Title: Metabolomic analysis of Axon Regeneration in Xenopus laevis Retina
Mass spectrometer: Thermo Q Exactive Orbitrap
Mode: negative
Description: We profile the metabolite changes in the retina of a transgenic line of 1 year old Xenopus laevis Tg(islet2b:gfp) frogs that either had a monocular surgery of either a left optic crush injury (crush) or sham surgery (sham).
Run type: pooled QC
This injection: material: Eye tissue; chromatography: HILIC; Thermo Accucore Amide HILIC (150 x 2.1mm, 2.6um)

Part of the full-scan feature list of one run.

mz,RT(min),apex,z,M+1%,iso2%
160.841,6.80,2.6e4,-,-,-
136.861,6.80,1.7e4,-,-,-
170.943,6.80,1.4e4,-,-,-
157.871,6.80,1.2e4,-,-,-
138.859,6.80,7.6e3,-,-,-
123.901,6.80,6.6e3,-,-,-
178.880,6.80,2.1e3,-,-,-
125.898,6.80,1.7e3,-,-,-
305.963,6.80,1.5e3,-,-,-
224.803,6.80,1.5e3,-,-,-
118.930,6.80,1.5e3,-,-,-
180.877,6.80,1.3e3,-,-,-
307.961,6.80,1.3e3,-,-,-
220.871,6.80,1.2e3,-,-,-
178.976,6.80,1.1e3,-,-,-
178.815,6.80,9.3e2,-,-,-
177.865,6.80,8.9e2,-,-,-
418.081,6.80,8.6e2,-,-,-
209.061,6.80,8.5e2,-,-,-
176.817,6.80,8.0e2,-,-,-
155.873,6.83,3.6e4,-,-,-
102.956,6.83,2.6e4,-,-,-
82.953,6.83,1.4e4,-,-,-
157.870,6.83,6.4e3,-,-,-
129.975,6.83,5.6e3,-,-,-
374.906,6.83,3.7e3,-,-,-
230.900,6.83,2.9e3,-,-,-
364.878,6.83,1.4e3,-,-,-
249.964,6.83,1.1e3,-,-,-
87.710,6.83,7.8e2,-,-,-
308.916,6.86,1.5e3,-,-,-
218.874,6.86,1.1e3,-,-,-
520.910,6.86,1.1e3,-,-,-
356.846,6.86,8.0e2,-,-,-
789.399,6.86,7.1e2,-,-,-
243.968,6.88,2.6e3,-,-,-
137.008,6.91,5.1e3,-,-,-
240.928,6.91,4.0e3,-,-,-
196.946,6.91,3.6e3,-,-,-
262.976,6.91,3.5e3,-,-,-
119.946,6.91,2.8e3,-,-,-
210.931,6.91,2.6e3,-,-,-
162.912,6.91,2.3e3,-,-,-
197.963,6.91,2.1e3,-,-,-
158.978,6.91,1.5e3,-,-,-
140.912,6.91,1.4e3,-,-,-
286.862,6.91,1.4e3,-,-,-
288.859,6.91,1.2e3,-,-,-
254.905,6.91,1.2e3,-,-,-
265.951,6.91,1.0e3,-,-,-
164.926,6.91,9.8e2,-,-,-
226.966,6.91,7.2e2,-,-,-
184.959,6.91,7.2e2,-,-,-
317.951,6.91,6.7e2,-,-,-
238.931,6.93,1.1e4,-,-,-
306.919,6.93,5.1e3,-,-,-
384.935,6.93,5.1e3,-,-,-
330.964,6.93,2.8e3,-,-,-
296.890,6.93,2.5e3,-,-,-
332.922,6.93,2.2e3,-,-,-
145.061,6.93,2.1e3,-,-,-
150.886,6.93,1.5e3,-,-,-
152.883,6.93,1.4e3,-,-,-
442.894,6.93,1.4e3,-,-,-
171.870,6.93,1.3e3,-,-,-
173.084,6.93,1.2e3,-,-,-
121.943,6.93,1.2e3,-,-,-
466.938,6.93,9.0e2,-,-,-
221.800,6.98,4.2e3,-,-,-
223.798,6.98,2.9e3,-,-,-
225.795,6.98,2.4e3,-,-,-
162.838,7.01,6.1e4,-,-,-
164.835,7.01,1.5e4,-,-,-
189.931,7.01,4.7e3,-,-,-
215.868,7.01,7.1e2,-,-,-
136.909,7.04,2.6e3,-,-,-
184.886,7.04,1.9e3,-,-,-
408.906,7.04,7.6e2,-,-,-
160.839,7.04,7.0e2,-,-,-
249.942,7.07,7.6e2,-,-,-
80.974,7.09,4.8e4,-,-,-
160.841,7.09,4.7e4,-,-,-
105.018,7.09,1.6e4,-,-,-
91.003,7.09,6.3e3,-,-,-
107.993,7.09,3.0e3,-,-,-
207.836,7.09,1.8e3,-,-,-
238.858,7.09,1.8e3,-,-,-
205.839,7.09,1.7e3,-,-,-
96.959,7.09,1.4e3,-,-,-
362.970,7.09,6.7e2,-,-,-
102.956,7.12,2.2e4,-,-,-
180.899,7.12,1.9e4,-,-,-
204.943,7.12,8.1e3,-,-,-
93.007,7.12,4.8e3,-,-,-
92.927,7.12,4.6e3,-,-,-
316.874,7.12,2.8e3,-,-,-
272.932,7.12,2.3e3,-,-,-
119.034,7.12,1.9e3,-,-,-
164.947,7.12,1.4e3,-,-,-
145.941,7.12,1.3e3,-,-,-
340.919,7.12,1.3e3,-,-,-
256.920,7.12,1.2e3,-,-,-
262.903,7.12,9.9e2,-,-,-
194.924,7.12,9.2e2,-,-,-
87.717,7.12,8.9e2,-,-,-
336.859,7.12,7.6e2,-,-,-
120.927,7.12,6.9e2,-,-,-
187.860,7.14,1.6e3,-,-,-
87.714,7.14,8.0e2,-,-,-
180.972,7.17,4.6e4,-,-,-
190.928,7.17,4.6e4,1,3,6
164.835,7.17,3.9e4,1,2,10
170.870,7.17,3.1e4,-,-,-
172.867,7.17,2.0e4,-,-,-
258.916,7.17,1.5e4,-,-,-
134.865,7.17,1.4e4,-,-,-
189.931,7.17,8.7e3,-,-,-
158.846,7.17,7.9e3,-,-,-
248.887,7.17,7.7e3,-,-,-
146.938,7.17,7.1e3,-,-,-
326.903,7.17,7.0e3,-,-,-
182.896,7.17,6.1e3,-,-,-
126.880,7.17,4.6e3,-,-,-
257.919,7.17,3.4e3,-,-,-
128.877,7.17,3.2e3,-,-,-
179.902,7.17,3.2e3,-,-,-
188.932,7.17,3.0e3,-,-,-
136.909,7.17,2.7e3,-,-,-
186.883,7.17,2.6e3,-,-,-
174.864,7.17,2.6e3,-,-,-
194.915,7.17,2.3e3,-,-,-
250.884,7.17,2.2e3,-,-,-
169.873,7.17,2.1e3,-,-,-
247.890,7.17,1.9e3,-,-,-
203.947,7.17,1.7e3,-,-,-
394.891,7.17,1.7e3,-,-,-
168.875,7.17,1.6e3,-,-,-
181.899,7.17,1.6e3,-,-,-
206.944,7.17,1.4e3,-,-,-
325.906,7.17,1.4e3,-,-,-
260.916,7.17,1.3e3,-,-,-
189.857,7.17,1.1e3,-,-,-
384.862,7.17,1.1e3,-,-,-
178.903,7.17,1.1e3,-,-,-
235.926,7.17,1.1e3,-,-,-
196.912,7.17,1.0e3,-,-,-
138.906,7.17,1.0e3,-,-,-
231.931,7.17,9.3e2,-,-,-
197.807,7.17,9.0e2,-,-,-
318.872,7.17,8.8e2,-,-,-
306.846,7.17,8.2e2,-,-,-
308.843,7.17,7.5e2,-,-,-
158.990,7.19,6.0e3,-,-,-
87.716,7.19,1.0e3,-,-,-
105.018,7.22,1.1e4,-,-,-
170.872,7.24,6.6e2,-,-,-
132.867,7.27,2.1e4,-,-,-
789.420,7.27,1.0e3,-,-,-
312.973,7.30,6.8e2,-,-,-
87.718,7.30,6.4e2,-,-,-
162.838,7.38,4.2e4,-,-,-
190.928,7.38,8.9e3,-,-,-
374.906,7.38,1.6e3,-,-,-
140.985,7.38,1.1e3,-,-,-
80.974,7.40,3.4e4,-,-,-
82.971,7.40,1.2e4,-,-,-
96.968,7.40,1.2e3,-,-,-
134.864,7.48,1.4e4,-,-,-
146.938,7.48,1.8e3,-,-,-
82.971,7.59,5.5e3,-,-,-
789.398,7.59,9.9e2,-,-,-
134.864,7.61,1.7e4,-,-,-
170.943,7.61,1.3e4,-,-,-
134.865,7.61,1.1e4,-,-,-
238.931,7.61,9.6e3,-,-,-
174.955,7.61,8.3e3,-,-,-
208.934,7.61,6.4e3,-,-,-
172.940,7.61,4.8e3,-,-,-
164.956,7.61,4.6e3,-,-,-
189.931,7.61,4.5e3,-,-,-
116.927,7.61,4.3e3,-,-,-
142.974,7.61,4.1e3,-,-,-
228.902,7.61,3.8e3,-,-,-
306.919,7.61,3.6e3,-,-,-
230.900,7.61,3.0e3,-,-,-
242.943,7.61,2.9e3,-,-,-
209.067,7.61,2.7e3,-,-,-
296.890,7.61,2.5e3,-,-,-
218.963,7.61,2.4e3,-,-,-
162.912,7.61,2.4e3,-,-,-
154.927,7.61,2.3e3,-,-,-
210.931,7.61,2.2e3,-,-,-
164.926,7.61,1.9e3,-,-,-
218.874,7.61,1.7e3,-,-,-
257.919,7.61,1.7e3,-,-,-
146.965,7.61,1.7e3,-,-,-
298.887,7.61,1.4e3,-,-,-
398.951,7.61,1.2e3,-,-,-
288.859,7.61,1.2e3,-,-,-
182.022,7.61,1.2e3,-,-,-
